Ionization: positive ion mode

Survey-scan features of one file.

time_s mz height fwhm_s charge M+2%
212 111.982 1.7e1 3 - -
212 100.508 1.1e1 4 - -
213 145.930 1.6e1 5 - -
214 127.073 1.5e1 3 - -
214 279.140 1.7e1 3 - -
216 563.135 6.2e1 3 - -
216 694.062 3.2e1 3 - -
216 1214.186 2.4e1 3 - -
217 681.100 1.4e1 3 - -
217 613.133 5.5e1 4 - -
217 158.002 1.6e1 9 - -
217 584.750 1.2e1 5 - -
217 273.023 8.1e0 4 - -
218 130.967 4.3e1 5 - -
219 130.159 1.3e1 3 - -
219 457.113 9.1e0 7 - -
219 115.967 1.5e1 5 - -
220 111.016 3.0e1 10 - -
220 159.960 1.1e1 7 - -
220 467.112 3.1e1 5 - -
221 117.948 9.3e0 4 - -
222 141.958 4.1e1 19 - -
222 437.180 9.9e0 5 - -
223 243.045 3.5e1 4 - -
223 743.199 2.2e1 4 - -
224 145.925 1.7e1 4 - -
225 111.020 2.0e1 9 - -
226 158.004 1.6e1 4 - -
226 100.506 1.0e1 8 - -
227 245.186 1.6e1 4 - -
227 112.012 1.2e1 9 - -
227 263.136 9.1e0 4 - -
227 675.081 1.7e1 4 - -
227 925.116 1.3e1 4 - -
228 1163.289 3.1e1 3 - -
228 598.120 2.0e1 4 - -
228 112.953 1.1e1 2 - -
228 635.061 5.5e1 4 - -
228 584.574 3.2e1 5 - -
228 1217.186 2.6e1 3 - -
228 629.113 1.5e1 2 - -
229 1183.258 2.8e1 3 - -
229 461.105 1.6e1 3 - -
229 637.075 1.0e1 5 - -
230 207.064 1.4e1 4 - -
231 113.961 5.2e1 7 - -
231 111.981 1.7e1 4 - -
231 112.014 1.1e1 11 - -
231 675.074 1.1e1 4 - -
231 614.153 1.9e1 4 - -
232 406.157 4.9e1 3 - -
232 339.546 1.1e1 3 - -
233 169.978 9.1e0 4 - -
235 209.151 4.0e1 3 - -
235 114.970 1.1e1 7 - -
235 709.080 9.1e0 4 - -
236 643.142 6.3e1 2 - -
236 113.964 5.6e1 11 - -
236 115.964 1.3e1 5 - -
236 609.151 3.5e1 4 - -
236 667.083 2.9e1 5 - -
236 625.127 9.1e0 4 - -
237 186.957 3.9e1 14 - -
238 159.963 9.5e0 4 - -
239 729.210 9.1e0 5 - -
240 596.163 3.7e1 3 - -
241 209.149 2.2e1 3 - -
242 128.951 5.2e1 18 - -
242 186.953 3.7e1 6 - -
242 191.146 1.6e1 3 - -
242 112.017 1.4e1 4 - -
242 158.006 1.5e1 3 - -
243 592.094 5.2e1 3 - -
243 653.813 1.6e1 3 - -
244 665.071 6.1e1 3 - -
244 445.111 2.2e1 3 - -
244 1746.347 3.5e1 2 - -
244 603.109 2.0e1 3 - -
244 570.433 1.7e1 2 - -
245 111.018 3.0e1 17 - -
245 727.195 5.9e1 3 - -
245 788.074 9.2e0 4 - -
246 1068.110 4.3e1 2 - -
246 581.150 2.6e1 6 - -
246 699.104 1.7e1 3 - -
246 293.064 4.4e1 3 - -
247 126.953 1.0e1 4 - -
247 114.970 8.3e0 5 - -
247 112.016 1.0e1 4 - -
248 448.095 3.6e1 3 - -
248 111.015 2.2e1 6 - -
248 111.984 1.7e1 5 - -
248 159.104 8.5e0 4 - -
248 141.959 3.7e1 12 - -
249 618.563 2.3e1 3 - -
250 1182.196 5.4e1 3 - -
250 1151.266 3.6e1 2 - -
250 621.062 8.1e0 6 - -
250 1183.217 6.0e1 3 1 -
250 592.612 2.1e1 4 - -
250 659.085 1.5e1 4 - -
250 900.629 1.4e1 2 - -
251 664.060 4.5e1 4 - -
251 115.967 1.3e1 8 - -
252 563.203 2.2e1 2 - -
252 159.100 1.8e1 3 - -
252 110.013 1.2e1 3 - -
253 102.013 1.1e1 9 - -
254 757.212 1.4e1 5 - -
255 169.974 1.6e1 5 - -
255 110.016 1.1e1 2 - -
257 449.099 1.5e1 3 - -
257 533.153 1.3e1 3 - -
258 529.037 2.8e1 4 - -
258 111.982 1.4e1 8 - -
258 100.505 1.0e1 17 - -
258 326.035 8.1e0 4 - -
259 141.958 3.0e1 5 - -
260 186.958 3.5e1 5 - -
260 577.139 2.0e1 3 - -
260 112.012 1.5e1 12 - -
260 145.931 1.3e1 3 - -
260 114.970 9.9e0 7 - -
260 593.161 1.7e1 3 - -
261 159.962 1.1e1 6 - -
262 171.988 1.0e1 5 - -
263 111.020 3.2e1 4 - -
263 779.174 5.8e1 3 - -
263 566.159 3.2e1 5 - -
263 114.966 1.3e1 5 - -
264 197.079 1.9e1 3 - -
264 105.033 1.9e1 3 - -
264 143.955 1.0e1 7 - -
265 678.573 1.2e1 2 - -
265 117.933 1.2e1 2 - -
266 624.166 1.7e1 3 - -
267 579.166 2.9e1 4 - -
267 128.951 5.2e1 22 - -
267 110.016 1.2e1 12 - -
268 235.176 1.7e1 3 - -
268 115.963 1.2e1 4 - -
270 737.392 1.1e1 4 - -
270 141.959 3.1e1 5 - -
270 374.228 1.3e1 3 - -
272 128.952 6.4e1 14 - -
272 715.125 4.5e1 3 - -
272 565.161 2.3e1 4 - -
273 128.949 5.2e1 3 - -
273 113.963 6.2e1 45 - -
274 158.000 1.9e1 8 - -
275 111.982 1.6e1 12 - -
275 156.961 1.0e1 4 - -
276 757.178 3.4e1 5 - -
276 625.157 2.7e1 4 - -
277 186.956 3.7e1 10 - -
278 100.506 1.3e1 22 - -
278 145.930 1.0e1 5 - -
279 114.967 1.8e1 7 - -
279 110.018 1.5e1 10 - -
279 163.132 1.4e1 5 - -
279 369.120 1.0e1 4 - -
279 149.951 8.1e0 3 - -
279 593.138 6.0e1 4 - -
279 358.134 6.0e1 3 - -
279 169.982 1.0e1 6 - -
279 117.960 8.3e0 6 - -
280 521.190 3.5e1 4 - -
280 137.058 2.4e1 3 - -
280 342.130 2.0e1 4 - -
280 596.154 1.8e1 5 - -
280 331.123 1.7e1 3 - -
281 141.960 4.5e1 6 - -
281 788.207 2.2e1 4 - -
281 111.981 1.5e1 4 - -
285 130.966 6.0e1 46 - -
285 141.956 3.4e1 5 - -
286 655.188 2.4e1 4 - -
286 171.987 1.0e1 5 - -
287 114.969 1.7e1 4 - -
288 143.962 1.2e1 4 - -
288 112.014 2.0e1 16 - -
289 115.962 1.5e1 6 - -
289 169.977 1.1e1 4 - -
289 130.009 8.1e0 4 - -
290 577.152 2.9e1 10 - -
290 112.016 1.6e1 5 - -
290 111.981 2.3e1 8 - -
291 855.138 5.9e1 4 1 -
291 182.977 1.4e1 5 - -
291 147.042 4.5e1 3 - -
291 796.135 2.0e1 3 - -
292 1594.328 3.6e1 4 - -
292 1596.315 2.8e1 4 - -
292 812.662 2.1e1 4 1 -
292 414.068 2.0e1 4 - -
292 115.966 1.1e1 4 - -
293 177.051 5.0e1 5 - -
293 648.071 3.5e1 4 - -
294 143.954 1.0e1 5 - -
294 112.957 2.1e1 9 - -
294 778.037 1.1e1 4 - -
295 595.152 3.6e1 3 - -
295 111.985 1.8e1 2 - -
295 110.013 1.2e1 5 - -
295 347.079 5.4e1 3 - -
296 385.120 3.4e1 4 - -
296 463.111 2.1e1 5 - -
296 641.160 9.1e0 3 - -
296 348.062 1.1e1 4 - -
297 186.954 4.2e1 18 - -
297 169.975 1.5e1 5 - -
298 141.958 3.5e1 13 - -
298 114.969 1.3e1 4 - -
299 182.186 3.4e1 5 - -
299 273.162 1.7e1 4 - -
299 110.018 1.4e1 4 - -
299 159.959 9.8e0 4 - -
299 149.948 8.1e0 10 - -
299 578.154 1.9e1 3 - -
300 186.957 3.9e1 4 - -
300 619.193 1.0e1 3 - -
301 671.188 5.9e1 3 1 -
302 331.075 3.0e1 4 - -
302 209.153 2.4e1 4 - -
302 596.146 9.1e0 6 - -
303 112.955 1.7e1 6 - -
303 569.801 1.8e1 3 - -
303 159.966 1.1e1 4 - -
304 655.179 3.5e1 3 - -
304 115.965 2.0e1 5 - -
305 186.959 3.7e1 5 - -
305 114.972 1.7e1 9 - -
306 347.072 3.4e1 3 - -
306 509.124 3.3e1 3 - -
306 145.929 1.9e1 4 - -
308 128.949 5.8e1 28 - -
308 595.165 4.3e1 3 - -
308 115.960 1.1e1 5 - -
308 147.041 8.1e0 3 - -
309 113.963 6.0e1 23 - -
309 141.960 3.0e1 9 - -
310 802.222 2.7e1 3 - -
310 594.258 2.2e1 4 - -
310 191.132 1.1e1 5 - -
311 799.160 6.0e1 4 - -
311 639.178 2.5e1 4 - -
311 241.889 9.1e0 5 - -
312 111.980 2.1e1 8 - -
314 100.508 2.0e1 5 - -
314 169.979 1.4e1 7 - -
314 154.989 1.0e1 5 - -
314 355.076 9.1e0 4 - -
315 761.270 1.2e1 3 - -
315 114.967 1.1e1 6 - -
315 111.516 8.6e0 6 - -
316 891.168 3.9e1 3 - -
316 875.171 1.9e1 3 - -
316 111.983 2.0e1 2 - -
317 128.948 5.5e1 14 - -
317 858.195 1.4e1 3 - -
317 141.957 3.5e1 15 - -
318 633.072 3.2e1 4 - -
318 331.077 5.9e1 5 - -
318 525.125 3.0e1 4 - -
318 590.073 2.9e1 4 - -
318 757.204 2.1e1 4 - -
318 787.198 1.0e1 3 - -
319 830.162 5.2e1 4 - -
319 955.243 3.3e1 3 - -
319 593.059 2.1e1 5 - -
319 110.017 1.4e1 26 - -
320 214.179 4.5e1 3 - -
320 141.956 3.7e1 9 - -
320 145.931 1.6e1 8 - -
321 845.210 5.1e1 5 - -
321 115.964 1.9e1 18 - -
322 186.954 5.0e1 23 - -
322 110.013 1.6e1 19 - -
322 520.226 1.2e1 4 - -
322 112.957 2.0e1 8 - -
322 159.961 1.5e1 7 - -
322 111.517 1.3e1 3 - -
323 859.151 1.0e1 5 - -
324 111.985 1.9e1 5 - -
325 158.000 1.5e1 9 - -
325 156.970 8.1e0 5 - -
328 659.193 4.8e1 3 1 -
328 492.127 1.1e1 6 - -
329 128.952 5.2e1 5 1 -
329 141.959 4.5e1 7 - -
329 175.148 1.5e1 3 - -
329 149.947 8.1e0 6 - -
330 117.932 1.2e1 4 - -
330 744.211 5.3e1 4 - -
330 114.974 9.1e0 2 - -
331 112.010 1.9e1 5 - -
331 714.194 2.0e1 3 - -
331 159.964 1.6e1 7 - -
331 963.283 1.1e1 2 - -
332 759.197 6.3e1 3 - -
332 745.196 6.3e1 5 - -
332 331.077 3.7e1 4 - -
332 514.128 1.5e1 4 - -
332 588.076 9.1e0 5 - -
332 754.254 5.7e1 3 - -
332 671.186 1.8e1 4 - -
332 100.011 1.0e1 4 - -
333 186.955 4.5e1 6 - -
333 141.957 4.3e1 9 - -
333 516.154 3.8e1 4 - -
333 711.181 2.6e1 4 - -
333 491.116 1.8e1 5 - -
333 761.206 1.3e1 5 - -
336 145.933 2.6e1 8 - -
336 143.960 1.2e1 3 - -
337 113.962 6.4e1 30 - -
338 145.929 2.3e1 16 - -
338 114.969 1.4e1 11 - -
338 719.211 6.3e1 3 - -
338 241.878 1.2e1 4 - -
339 130.966 5.6e1 7 - -
339 112.014 2.4e1 18 - -
339 660.204 2.2e1 5 - -
339 158.000 1.7e1 7 - -
339 171.990 1.5e1 7 - -
339 169.975 1.8e1 10 - -
339 599.305 1.6e1 6 - -
339 154.981 1.4e1 4 - -
339 721.190 1.0e1 5 - -
339 139.989 9.4e0 5 - -
340 186.953 4.8e1 8 - -
340 149.949 1.0e1 4 - -
341 802.226 5.7e1 5 - -
341 493.131 1.7e1 6 - -
342 568.168 1.9e1 4 - -
342 236.936 8.1e0 4 - -
343 405.113 1.7e1 3 - -
343 112.953 1.4e1 2 - -
343 126.955 1.3e1 14 - -
344 111.980 2.3e1 12 - -
344 692.213 1.2e1 4 - -
345 771.208 5.0e1 4 - -
345 115.961 2.0e1 4 - -
345 130.964 5.3e1 9 - -
345 159.964 1.6e1 6 - -
347 111.515 8.1e0 5 - -
348 182.969 1.2e1 6 - -
348 143.961 1.1e1 5 - -
348 579.126 5.6e1 5 1 -
348 102.013 1.1e1 4 - -
349 114.966 1.7e1 3 - -
349 149.949 1.2e1 12 - -
349 754.240 1.3e1 5 - -
349 159.960 1.2e1 3 - -
350 186.953 4.4e1 7 - -
350 157.998 2.0e1 17 - -
350 558.171 3.2e1 4 - -
350 139.987 1.3e1 6 - -
351 112.959 2.0e1 4 - -
351 219.094 1.0e1 5 - -
351 719.211 8.1e0 5 - -
351 157.078 8.1e0 6 - -
352 141.957 4.9e1 23 - -
352 110.017 1.8e1 23 - -
354 139.033 3.1e1 5 - -
354 100.504 1.8e1 5 - -
354 143.951 1.3e1 5 - -
355 169.973 1.3e1 8 - -
356 171.993 1.2e1 5 - -
356 1461.433 8.1e0 5 - -
357 367.097 1.5e1 5 - -
357 186.957 4.9e1 5 - -
358 112.012 2.6e1 5 - -
359 100.507 1.3e1 6 - -
359 258.883 8.1e0 4 - -
359 159.959 2.2e1 12 - -
360 171.987 1.4e1 5 - -
360 112.954 1.1e1 4 - -
362 139.985 1.9e1 9 - -
362 114.966 1.3e1 6 - -
362 701.200 1.1e1 5 - -
362 112.014 3.5e1 25 1 -
362 112.961 1.5e1 7 - -
363 699.177 4.6e1 4 - -
363 171.994 1.6e1 3 - -
364 700.169 2.0e1 3 - -
364 117.934 1.4e1 5 - -
365 659.188 3.8e1 4 - -
366 158.003 1.4e1 2 - -
367 833.236 8.1e0 2 - -
368 171.995 1.3e1 2 - -
369 130.965 6.3e1 18 - -
370 112.957 2.4e1 6 - -
371 117.935 1.2e1 4 - -
371 117.948 1.1e1 4 - -
372 154.984 1.4e1 4 - -
372 258.882 9.1e0 5 - -
373 169.972 1.5e1 6 - -
373 115.962 2.0e1 28 - -
374 114.968 1.6e1 5 - -
